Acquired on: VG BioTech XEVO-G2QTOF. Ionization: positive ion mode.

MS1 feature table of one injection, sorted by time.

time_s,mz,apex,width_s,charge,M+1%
101,158.000,1.6e2,1,-,-
101,290.139,1.5e2,1,-,-
101,184.986,1.3e2,1,-,-
101,156.963,1.2e2,3,-,-
102,127.040,1.9e2,2,-,-
102,157.015,1.6e2,2,-,-
102,160.104,1.5e2,1,-,-
102,130.966,3.9e2,5,-,-
102,138.999,3.5e2,2,-,-
102,277.064,1.3e2,2,-,-
102,113.963,1.4e2,4,-,-
102,118.942,1.3e2,2,-,-
102,159.964,1.3e2,1,-,-
103,381.076,3.1e2,5,-,-
103,169.978,1.7e2,1,-,-
103,111.005,1.7e2,2,-,-
103,428.034,1.4e2,2,-,-
104,166.069,1.5e2,2,-,-
104,228.117,1.4e2,2,-,-
104,98.982,1.4e2,8,-,-
104,241.151,2.6e2,2,-,-
104,179.047,1.4e2,8,-,-
104,229.150,1.8e2,3,-,-
104,127.036,1.7e2,4,-,-
104,143.125,1.6e2,3,-,-
104,84.045,1.5e2,6,-,-
104,246.096,1.4e2,3,-,-
104,309.095,1.2e2,2,-,-
105,332.133,4.4e2,4,-,-
105,116.070,2.4e2,2,-,-
105,277.028,1.9e2,3,-,-
105,139.047,1.3e2,3,-,-
105,277.067,4.0e2,3,-,-
105,147.041,3.3e2,4,-,-
105,292.026,2.0e2,3,-,-
105,261.940,1.6e2,3,-,-
105,182.983,1.5e2,2,-,-
106,129.017,2.5e2,2,-,-
106,230.983,2.3e2,2,-,-
106,175.083,2.1e2,5,-,-
106,139.000,2.0e2,4,-,-
106,241.161,2.4e2,3,-,-
106,137.076,1.8e2,2,-,-
107,123.044,2.6e2,7,-,-
107,166.072,3.2e2,6,-,-
107,244.080,2.2e2,8,-,-
107,420.219,1.4e2,6,-,-
109,130.966,3.3e2,8,-,-
109,130.048,2.2e2,5,-,-
109,308.588,1.3e2,5,-,-
109,355.074,1.3e2,5,-,-
109,170.043,1.2e2,6,-,-
109,381.068,1.2e2,7,-,-
109,484.121,1.2e2,7,-,-
110,193.070,1.2e2,3,-,-
111,136.063,1.9e2,4,-,-
111,111.020,1.8e2,2,-,-
111,98.984,1.2e2,3,-,-
111,98.059,1.3e2,8,-,-
112,613.155,1.6e2,3,-,-
112,182.989,1.4e2,7,-,-
112,269.113,2.0e2,4,-,-
113,181.049,3.3e2,4,-,-
113,278.126,1.9e2,7,-,-
114,113.962,1.8e2,2,-,-
114,139.004,1.4e2,3,-,-
114,182.985,2.1e2,4,-,-
114,136.060,1.6e2,4,-,-
114,212.091,1.6e2,3,-,-
114,84.046,1.6e2,2,-,-
114,259.071,2.4e2,3,-,-
114,186.953,1.8e2,5,-,-
115,166.087,1.5e2,3,-,-
115,306.102,1.3e2,3,-,-
115,200.128,1.2e2,2,-,-
115,116.070,2.9e2,9,-,-
115,129.017,2.4e2,3,-,-
115,143.034,2.0e2,2,-,-
115,130.051,1.2e2,5,-,-
115,152.057,4.8e2,3,-,-
115,241.153,3.5e2,1,-,-
115,148.058,2.4e2,5,-,-
115,179.085,1.2e2,2,-,-
115,130.967,3.3e2,4,-,-
115,171.992,2.0e2,3,-,-
115,156.967,1.7e2,2,-,-
116,229.156,3.7e2,5,-,-
116,307.583,2.4e2,5,-,-
116,299.074,2.1e2,3,-,-
116,127.040,1.4e2,1,-,-
116,267.099,3.3e2,3,-,-
116,299.065,1.5e2,2,-,-
116,284.095,1.4e2,3,-,-
116,268.108,1.4e2,3,-,-
116,129.020,1.3e2,4,-,-
116,145.048,1.2e2,6,-,-
116,200.124,1.3e2,3,-,-
116,256.154,1.2e2,2,-,-
118,166.081,1.8e2,3,-,-
118,412.071,1.8e2,3,-,-
118,116.053,1.8e2,3,-,-
118,153.052,2.1e2,6,-,-
118,184.064,1.7e2,4,-,-
119,145.026,1.4e2,1,-,-
119,467.052,3.4e2,3,1,42
119,138.088,1.8e2,4,-,-
119,291.085,1.5e2,6,-,-
120,139.037,2.8e2,6,-,-
120,357.105,2.3e2,3,-,-
120,182.990,1.3e2,4,-,-
120,137.061,2.4e2,3,-,-
120,121.064,1.9e2,1,-,-
120,241.156,1.9e2,5,-,-
120,780.119,1.5e2,3,-,-
120,148.058,1.2e2,2,-,-
121,165.054,4.1e2,3,-,-
121,467.044,2.5e2,4,-,-
121,111.042,2.4e2,3,-,-
121,111.018,1.4e2,3,-,-
121,175.085,3.5e2,3,-,-
121,217.069,2.8e2,6,-,-
121,388.124,1.6e2,4,-,-
121,129.058,1.5e2,6,-,-
121,796.116,1.2e2,3,-,-
122,165.049,3.7e2,2,-,-
122,426.030,2.5e2,3,-,-
122,411.162,1.6e2,2,-,-
122,354.089,1.6e2,3,-,-
122,182.982,1.5e2,6,-,-
122,208.061,1.3e2,3,-,-
122,434.200,2.1e2,3,-,-
122,292.048,1.7e2,5,-,-
122,175.094,1.5e2,3,-,-
122,95.048,1.5e2,2,-,-
123,129.053,3.0e2,9,-,-
123,319.045,2.4e2,3,-,-
123,606.240,2.0e2,3,-,-
123,304.083,1.6e2,5,-,-
123,166.086,3.3e2,6,-,-
123,145.049,3.2e2,4,-,-
123,182.989,1.9e2,2,-,-
123,353.078,1.8e2,2,-,-
123,690.156,1.4e2,3,-,-
124,229.106,4.1e2,5,-,-
124,127.038,3.5e2,3,-,-
124,166.081,3.1e2,5,-,-
124,233.981,2.8e2,4,-,-
124,310.185,2.7e2,5,-,-
124,163.061,2.1e2,2,-,-
124,399.070,1.5e2,4,-,-
124,85.031,1.5e2,4,-,-
124,690.133,1.4e2,3,-,-
124,287.108,1.2e2,5,-,-
124,691.153,1.2e2,5,-,-
124,373.111,1.2e2,5,-,-
124,325.117,1.2e2,6,-,-
125,282.157,3.6e2,5,-,-
125,127.039,3.5e2,6,-,-
125,145.052,3.3e2,5,-,-
125,169.106,1.7e2,3,-,-
125,157.046,1.7e2,4,-,-
125,130.961,1.4e2,4,-,-
125,116.070,2.0e2,4,-,-
127,308.092,2.4e2,6,-,-
127,539.138,1.6e2,2,-,-
127,193.065,1.7e2,1,-,-
127,180.087,4.3e2,3,-,-
127,286.139,2.3e2,1,-,-
127,111.020,1.4e2,7,-,-
127,153.139,1.2e2,1,-,-
127,171.991,1.2e2,5,-,-
127,182.984,1.6e2,3,-,-
127,180.102,1.2e2,3,-,-
127,186.957,2.5e2,4,-,-
127,141.959,1.6e2,5,-,-
127,110.017,1.6e2,1,-,-
127,308.082,1.5e2,1,-,-
127,272.076,1.2e2,1,-,-
128,306.118,3.0e2,1,-,-
128,303.081,2.9e2,1,-,-
128,476.124,1.9e2,1,-,-
128,85.029,1.7e2,0,-,-
128,139.040,1.6e2,3,-,-
128,199.986,1.3e2,1,-,-
128,271.075,5.0e2,3,-,-
128,438.274,1.5e2,2,-,-
128,113.060,1.4e2,4,-,-
128,169.974,1.4e2,2,-,-
128,380.233,1.3e2,1,-,-
128,353.232,1.3e2,1,-,-
128,300.135,1.2e2,2,-,-
128,300.147,2.6e2,2,-,-
128,181.053,2.1e2,2,-,-
128,169.977,2.0e2,11,-,-
128,538.118,1.9e2,2,-,-
128,371.147,1.2e2,2,-,-
128,271.074,4.7e2,5,-,-
128,182.989,2.1e2,1,-,-
128,308.088,2.0e2,1,-,-
128,186.952,1.5e2,1,-,-
